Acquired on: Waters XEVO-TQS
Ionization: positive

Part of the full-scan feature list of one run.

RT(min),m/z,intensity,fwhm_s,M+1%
0.15,164.121,6.6e6,7,-
0.15,150.104,6.6e6,8,-
0.15,149.976,5.7e6,7,-
0.15,163.865,5.4e6,7,-
0.15,149.784,5.3e6,6,-
0.15,150.232,5.3e6,7,-
0.15,226.718,4.1e6,9,-
0.17,163.929,6.4e6,6,-
0.17,164.185,5.7e6,6,-
0.17,164.057,5.6e6,5,-
0.17,163.993,5.4e6,7,-
0.17,163.545,5.3e6,7,-
0.17,163.609,4.9e6,5,-
0.17,163.481,4.0e6,4,-
0.18,139.799,2.3e7,3,-
0.18,139.671,2.3e7,3,-
0.18,139.735,2.0e7,3,-
0.18,139.607,1.7e7,3,-
0.18,139.351,1.7e7,5,-
0.18,201.756,1.5e7,3,-
0.18,140.183,1.3e7,4,-
0.18,143.703,1.1e7,3,-
0.18,143.832,8.4e6,4,-
0.18,191.771,8.3e6,5,-
0.18,173.530,7.5e6,8,-
0.18,127.958,7.1e6,5,-
0.18,143.576,7.0e6,4,-
0.18,142.807,7.0e6,6,-
0.18,143.319,6.6e6,6,-
0.18,173.722,6.6e6,6,-
0.18,191.963,6.4e6,6,-
0.18,142.743,6.4e6,5,-
0.18,144.024,6.2e6,3,-
0.18,139.287,6.1e6,4,-
0.18,191.835,6.0e6,5,-
0.18,142.615,5.9e6,7,-
0.18,143.191,5.8e6,6,-
0.18,143.255,5.4e6,4,-
0.18,192.027,5.3e6,6,-
0.18,173.850,5.1e6,7,-
